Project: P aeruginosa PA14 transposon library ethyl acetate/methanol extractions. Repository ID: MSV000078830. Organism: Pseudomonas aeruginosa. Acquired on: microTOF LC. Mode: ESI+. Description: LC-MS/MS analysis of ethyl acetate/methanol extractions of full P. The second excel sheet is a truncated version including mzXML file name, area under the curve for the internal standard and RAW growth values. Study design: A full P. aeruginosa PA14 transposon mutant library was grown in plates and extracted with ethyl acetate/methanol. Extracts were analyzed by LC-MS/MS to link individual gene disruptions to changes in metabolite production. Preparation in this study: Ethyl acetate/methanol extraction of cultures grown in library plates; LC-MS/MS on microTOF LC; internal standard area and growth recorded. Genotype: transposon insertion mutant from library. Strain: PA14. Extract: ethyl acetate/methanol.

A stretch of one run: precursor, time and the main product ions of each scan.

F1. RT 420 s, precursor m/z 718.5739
[67.0547,92]
[81.0750,75]
[93.0695,117]
[121.0993,110]
[149.1331,85]
[221.2362,82]
[237.2214,75]
[239.2310,92]
[258.1443,181]
[261.1639,92]
[263.1349,114]
[265.2380,75]
[267.1931,75]
[282.2751,185]
[283.2749,78]
[308.2924,178]
[325.1501,103]
[338.3493,85]
[339.2966,96]
[340.2691,96]
[341.7343,160]
[551.4127,75]
[575.5079,206]
[576.5073,75]
[577.5146,999]
[578.5233,366]
[579.4974,277]
[580.5085,96]

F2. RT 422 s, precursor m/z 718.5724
[109.1025,53]
[111.1223,55]
[167.1353,47]
[179.1860,51]
[191.1799,41]
[195.1752,63]
[221.2262,43]
[239.2360,106]
[260.1651,55]
[265.2478,47]
[267.2550,78]
[283.2818,88]
[286.1781,59]
[287.2790,57]
[288.1980,76]
[289.1943,74]
[309.2975,51]
[313.2781,113]
[321.2855,61]
[337.2707,51]
[339.2877,106]
[340.2975,47]
[499.3588,68]
[575.5014,72]
[577.5184,999]
[578.5170,158]
[579.5123,92]
[580.5225,45]

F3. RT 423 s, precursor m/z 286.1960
[77.0404,50]
[104.0496,56]
[120.0842,54]
[129.0748,46]
[146.0624,123]
[147.0692,86]
[149.0707,44]
[154.0690,58]
[158.0661,56]
[159.0693,48]
[160.0722,50]
[162.0576,48]
[174.0602,111]
[175.0627,700]
[176.0689,105]
[186.0562,999]
[187.0556,130]
[188.0728,491]
[199.0950,46]
[200.0851,75]
[201.0785,96]
[202.0782,121]
[203.0869,67]
[215.0885,52]
[216.1180,48]
[233.0991,58]
[244.1407,46]
[257.1618,44]

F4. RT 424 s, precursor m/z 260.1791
[95.0349,78]
[139.1182,78]
[146.0539,165]
[147.0665,254]
[148.0918,81]
[159.0613,81]
[162.0657,58]
[175.0639,999]
[175.9983,34]
[176.0665,118]
[186.0585,120]
[187.0517,52]
[188.0719,212]
[189.0796,84]
[200.1079,76]
[203.1535,63]
[258.1471,84]

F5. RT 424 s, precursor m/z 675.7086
[83.0852,33]
[95.0909,43]
[100.0770,37]
[109.1018,42]
[111.0753,32]
[114.0915,39]
[128.1063,34]
[149.1362,52]
[167.1437,32]
[170.1517,43]
[181.1680,50]
[198.1837,37]
[212.1912,35]
[219.2307,32]
[240.2466,45]
[241.2525,48]
[251.2272,38]
[254.2430,83]
[268.2634,59]
[296.3040,56]
[297.8869,45]
[303.3062,151]
[304.3127,65]
[321.3189,195]
[336.2184,34]
[338.3416,999]
[339.3431,258]
[340.3563,36]

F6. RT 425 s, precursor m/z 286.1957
[132.0464,37]
[143.0704,40]
[146.0654,131]
[147.0771,67]
[158.0584,93]
[159.0591,37]
[160.0680,50]
[162.0579,44]
[172.0778,53]
[174.0571,123]
[175.0650,999]
[176.0734,57]
[178.0535,41]
[183.0637,34]
[184.0741,47]
[186.0577,996]
[187.0606,70]
[188.0672,312]
[189.0683,80]
[198.0894,121]
[200.0747,64]
[201.0789,111]
[202.0915,147]
[204.0907,50]
[214.0841,57]
[216.0997,49]
[226.1841,59]
[240.2347,37]

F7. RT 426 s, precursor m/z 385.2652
[77.0182,37]
[102.0150,158]
[104.0043,46]
[109.1028,43]
[118.9765,147]
[160.9972,722]
[161.9930,41]
[162.9922,49]
[204.1363,30]
[232.0886,34]
[273.1208,999]
[274.1202,128]
[275.1207,245]
[324.3349,38]

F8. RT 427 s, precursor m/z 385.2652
[102.0130,299]
[118.9757,55]
[160.9967,556]
[161.9986,32]
[273.1219,999]
[274.1197,80]
[275.1198,47]

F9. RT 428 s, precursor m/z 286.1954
[130.0714,38]
[133.0446,36]
[144.0482,40]
[146.0620,127]
[147.0723,47]
[156.0936,42]
[158.0587,35]
[159.0657,37]
[162.0582,96]
[172.0799,51]
[173.0965,40]
[174.0569,120]
[175.0656,876]
[176.0715,57]
[184.0779,41]
[186.0565,999]
[187.0596,99]
[188.0715,202]
[189.0803,131]
[200.0734,125]
[201.0762,78]
[202.0867,184]
[203.0908,63]
[214.0810,35]
[216.1001,53]
[236.1167,33]
[240.1395,37]
[258.1655,33]

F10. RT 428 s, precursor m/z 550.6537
[191.0751,786]
[205.1944,425]
[260.1664,723]
[269.0934,446]
[274.1883,489]
[281.9470,468]
[286.1795,999]
[296.3390,659]
[298.3482,871]
[313.1838,553]
[319.2589,468]
[326.1862,446]
[503.3287,425]
[508.3748,531]
[509.3094,744]
[513.3450,404]
[525.8395,574]

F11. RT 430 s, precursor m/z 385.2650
[102.0135,125]
[103.0184,43]
[118.9737,77]
[126.0382,76]
[160.9957,559]
[162.9890,47]
[175.0551,31]
[176.0770,40]
[201.9651,40]
[214.1361,39]
[231.0987,64]
[273.1205,999]
[274.1219,99]
[275.1223,56]
[324.3403,34]
[382.2749,58]

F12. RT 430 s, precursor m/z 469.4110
[102.0890,363]
[116.0537,370]
[172.1181,999]
[208.9540,208]
[286.0410,123]
[293.1316,130]
[311.2991,344]
[312.2914,117]
[368.3515,214]
[369.3617,220]
[467.3735,337]
[467.6990,84]

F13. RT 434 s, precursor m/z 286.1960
[117.0586,75]
[120.0495,79]
[130.0690,52]
[145.0518,93]
[146.0614,134]
[147.0660,88]
[157.0903,77]
[159.0696,204]
[172.0746,54]
[174.0543,240]
[175.0641,705]
[184.0741,172]
[186.0573,999]
[187.0535,68]
[188.0690,333]
[189.0786,63]
[192.0716,61]
[196.0851,70]
[199.0594,73]
[200.0744,127]
[202.0877,211]
[204.0816,88]
[226.1265,63]
[240.2279,79]
[242.1978,66]
[257.8373,50]
[268.1736,61]
[284.2951,48]

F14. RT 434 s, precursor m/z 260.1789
[119.0669,76]
[143.0704,84]
[146.0437,104]
[146.1053,80]
[147.0708,606]
[150.9210,88]
[159.0696,160]
[161.0614,144]
[162.0498,128]
[171.0644,92]
[175.0628,999]
[175.2048,64]
[176.0660,92]
[184.0827,116]
[186.0838,72]
[188.0761,217]
[205.1118,124]
[216.1372,92]
[258.1658,100]

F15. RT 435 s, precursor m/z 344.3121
[149.0787,342]
[159.0777,268]
[170.0655,185]
[186.0423,259]
[189.1238,277]
[230.1603,222]
[242.1582,250]
[244.1661,194]
[245.1849,240]
[259.1285,194]
[328.2657,906]
[329.2678,999]
[330.2681,268]
[340.2162,277]
[341.3575,250]
[342.2413,407]

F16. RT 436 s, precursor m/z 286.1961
[104.0497,60]
[120.0493,60]
[144.0477,75]
[146.0632,250]
[147.0721,197]
[159.0655,50]
[162.0576,54]
[174.0531,151]
[175.0648,697]
[180.0746,66]
[183.0668,62]
[186.0552,999]
[187.0560,119]
[188.0686,236]
[189.0797,95]
[191.0480,54]
[199.1220,62]
[200.0714,141]
[201.0770,68]
[202.0888,81]
[214.0896,87]
[215.8932,44]
[234.1221,87]
[240.2275,62]
[241.2263,54]
[270.1914,54]
[284.1657,48]
[284.3269,50]

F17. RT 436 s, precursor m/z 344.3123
[183.1755,506]
[230.1574,493]
[240.2275,428]
[241.2362,363]
[244.1706,350]
[245.1824,441]
[314.2480,311]
[316.2696,298]
[328.2602,999]
[329.2802,337]
[341.3562,195]
[342.2360,610]

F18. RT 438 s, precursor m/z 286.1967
[146.0610,249]
[147.0673,136]
[159.0694,207]
[172.0827,86]
[174.0532,77]
[175.0635,871]
[176.0708,196]
[184.0738,83]
[186.0571,999]
[187.0605,77]
[188.0753,139]
[189.0826,86]
[198.0907,270]
[199.0681,68]
[200.0766,169]
[201.0967,113]
[202.0870,219]
[203.0810,80]
[212.0799,71]
[214.1269,77]
[284.3118,116]

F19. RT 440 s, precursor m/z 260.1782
[146.0596,470]
[147.0698,242]
[165.9183,198]
[175.0639,999]
[176.0766,213]
[186.0594,220]
[187.0640,301]
[188.0719,683]
[244.1158,213]
[258.1470,242]

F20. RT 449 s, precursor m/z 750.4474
[192.1053,67]
[217.1204,70]
[269.0907,104]
[336.0760,73]
[367.8148,56]
[396.0740,56]
[506.2449,62]
[523.2212,59]
[552.4866,62]
[635.4487,65]
[693.3466,56]
[694.3490,205]
[695.3792,93]
[709.3810,999]
[710.3773,362]
[711.3778,662]
[712.3853,101]
[713.3605,53]

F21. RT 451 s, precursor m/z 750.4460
[265.1950,100]
[289.2042,65]
[322.2699,75]
[331.1406,100]
[347.1145,59]
[377.2759,109]
[384.3531,75]
[387.2075,59]
[449.1551,81]
[531.3745,68]
[615.4860,68]
[631.4395,59]
[632.4218,56]
[670.2326,65]
[693.3411,230]
[694.3419,72]
[709.3757,999]
[710.3770,454]
[711.3763,451]
[712.3777,333]
[713.3892,75]
[716.8560,59]
[746.1255,93]

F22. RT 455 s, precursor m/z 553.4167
[122.0975,52]
[155.0678,54]
[180.0750,40]
[263.2014,171]
[264.2014,81]
[286.1899,43]
[288.1990,49]
[298.3499,52]
[299.3747,56]
[312.1758,52]
[313.1817,999]
[314.1773,72]
[315.1831,195]
[455.3528,43]
[464.9233,69]
[537.5079,34]
[541.6238,40]
[550.6282,292]
[551.3506,36]
[551.6292,83]

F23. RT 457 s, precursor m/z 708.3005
[175.1231,81]
[225.9350,65]
[299.0356,100]
[300.0257,98]
[317.0378,179]
[335.0049,60]
[383.0823,65]
[384.1309,60]
[384.3433,57]
[401.0912,69]
[415.0998,72]
[418.1050,67]
[424.1085,57]
[433.1230,65]
[435.1131,76]
[445.0611,76]
[461.0606,76]
[489.3133,55]
[553.3908,60]
[611.1880,65]
[637.2390,55]
[651.2039,129]
[667.2367,999]
[668.2332,256]
[668.7290,81]
[669.2344,509]
[670.2455,177]
[671.2418,65]

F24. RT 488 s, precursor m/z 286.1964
[158.0567,481]
[175.0705,648]
[186.0841,648]
[189.0780,611]
[200.0748,999]
[202.0812,906]
[284.0450,592]

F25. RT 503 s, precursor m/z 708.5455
[177.0421,91]
[327.0597,78]
[383.1342,125]
[384.1245,59]
[425.7751,87]
[439.1967,456]
[440.2085,197]
[467.4395,100]
[495.2666,899]
[496.2658,203]
[497.2758,97]
[531.6842,147]
[551.3252,540]
[552.3351,300]
[553.3325,66]
[607.3881,999]
[608.3973,337]
[609.3743,97]
[663.4467,418]
[664.4676,144]
[665.4807,47]
[706.5137,84]

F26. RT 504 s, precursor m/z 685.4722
[265.1750,680]
[384.1474,723]
[440.2113,723]
[495.2744,935]
[497.2529,510]
[552.3232,999]
[553.3382,680]
[635.9500,638]
[665.4496,744]

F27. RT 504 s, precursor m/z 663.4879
[147.1201,45]
[251.0350,38]
[305.0800,61]
[307.1108,67]
[327.0733,71]
[328.0879,42]
[363.1740,36]
[381.3611,31]
[383.1416,392]
[384.1473,42]
[385.1544,33]
[438.2947,45]
[439.2052,376]
[440.2114,99]
[441.1818,44]
[471.8600,36]
[495.2653,999]
[495.4601,50]
[496.2667,249]
[551.3290,688]
[552.3328,332]
[569.3353,31]
[607.3872,300]
[608.3961,89]
[609.3748,52]
[661.4636,60]

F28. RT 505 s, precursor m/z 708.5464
[327.0830,43]
[329.0687,41]
[363.1619,98]
[383.1322,93]
[439.2053,343]
[440.2097,111]
[441.1996,48]
[478.0413,48]
[492.9415,65]
[495.2611,999]
[496.2599,374]
[497.2747,30]
[548.8100,52]
[551.3306,723]
[552.3353,189]
[607.3908,839]
[608.3998,159]
[609.4127,115]
[610.4197,46]
[648.8900,59]
[663.4509,369]
[664.4566,289]
[665.4494,52]

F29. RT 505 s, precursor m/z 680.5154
[189.1758,49]
[307.1127,53]
[327.0732,87]
[361.2695,36]
[364.1707,47]
[365.1932,45]
[383.1426,85]
[384.1372,78]
[439.2000,445]
[440.2076,117]
[495.2618,628]
[496.2717,318]
[497.2636,55]
[551.3232,999]
[552.3308,170]
[553.3339,70]
[567.6485,36]
[607.3885,482]
[608.3979,191]
[609.3981,30]
[663.4581,206]
[664.4550,114]
[677.4897,59]
[678.4108,64]

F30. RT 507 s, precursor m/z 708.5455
[245.0832,36]
[256.9581,31]
[307.1037,55]
[317.1324,39]
[383.1348,186]
[439.2055,447]
[440.2135,218]
[478.9215,31]
[495.2697,999]
[496.2724,266]
[551.3294,684]
[552.3321,212]
[553.3431,65]
[554.3658,39]
[607.3931,814]
[608.3971,273]
[609.3940,57]
[663.4528,435]
[664.4604,174]
[665.4740,38]
[678.5464,38]
[680.3074,51]

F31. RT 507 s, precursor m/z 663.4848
[251.0386,117]
[307.1107,100]
[327.0918,93]
[328.0995,47]
[356.3089,38]
[363.1633,60]
[383.1363,466]
[384.1472,68]
[385.1372,45]
[424.2660,77]
[439.2046,999]
[440.2020,157]
[441.2011,59]
[495.2691,942]
[496.2733,157]
[497.2899,72]
[551.3315,648]
[552.3349,193]
[554.3358,42]
[607.3903,319]
[608.4043,68]
[609.3706,36]
[627.1588,74]

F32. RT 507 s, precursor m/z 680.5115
[251.0461,30]
[252.0570,31]
[307.0980,34]
[320.9348,34]
[327.0881,40]
[363.1498,31]
[383.1400,199]
[439.2054,380]
[440.2119,116]
[495.2682,999]
[496.2689,228]
[497.2828,63]
[551.3304,750]
[552.3325,288]
[553.3272,105]
[607.3962,809]
[608.3877,227]
[620.7902,34]
[663.4542,313]
[664.4600,70]

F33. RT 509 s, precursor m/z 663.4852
[252.0465,54]
[307.1103,56]
[311.2971,38]
[327.0739,72]
[363.1918,90]
[383.1381,338]
[384.1438,104]
[385.1679,68]
[439.2024,489]
[440.2110,74]
[441.2365,43]
[442.4557,47]
[478.1958,43]
[495.2664,999]
[496.2704,616]
[496.4301,45]
[497.2707,113]
[498.9327,68]
[537.3895,38]
[537.5219,68]
[551.3246,690]
[552.3332,282]
[553.3199,43]
[607.3929,223]
[608.4023,117]
[609.3448,52]
[609.4550,43]
[655.2881,86]

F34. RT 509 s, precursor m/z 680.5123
[189.1675,31]
[327.0775,60]
[383.1424,203]
[384.1505,49]
[439.2057,848]
[440.2113,177]
[441.2125,65]
[495.2651,999]
[496.2644,180]
[497.2753,74]
[501.2275,34]
[551.3270,799]
[552.3370,231]
[553.3298,57]
[607.3880,819]
[608.3943,244]
[609.3807,72]
[663.4561,170]
[664.4470,108]
[665.4512,44]

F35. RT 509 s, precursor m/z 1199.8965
[537.3948,999]
[538.3989,267]
[539.3942,76]
[685.4338,171]
[686.4375,62]

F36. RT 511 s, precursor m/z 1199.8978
[537.3953,999]
[538.3986,317]
[539.3997,78]
[685.4365,183]
[686.4385,62]

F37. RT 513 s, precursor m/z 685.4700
[307.0993,186]
[308.0271,294]
[326.7614,186]
[327.1648,147]
[342.8075,279]
[382.0473,194]
[383.1503,147]
[385.1307,178]
[426.0926,256]
[440.2000,248]
[441.2100,170]
[461.3839,225]
[496.2826,782]
[497.2741,999]
[498.2641,217]
[537.3802,163]
[551.3298,155]
[608.4112,294]
[609.4325,287]
[655.0275,333]
[664.4410,240]

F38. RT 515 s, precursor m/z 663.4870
[147.1151,234]
[181.9442,132]
[264.1700,109]
[307.1054,113]
[326.8996,94]
[327.0730,128]
[328.0992,140]
[383.1367,558]
[384.1430,102]
[439.1998,897]
[440.2068,294]
[484.9097,87]
[495.2642,999]
[496.2716,535]
[497.2686,158]
[551.0031,49]
[551.3234,927]
[552.3253,260]
[553.3260,132]
[577.5332,79]
[607.3956,852]
[608.3922,72]
[609.3923,75]
[614.3429,196]

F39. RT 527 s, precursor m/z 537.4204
[156.9545,657]
[223.1175,600]
[249.9161,571]
[307.0212,685]
[311.2910,600]
[329.9607,771]
[331.2123,885]
[369.2077,742]
[372.8468,571]
[406.4702,999]
[519.4708,914]
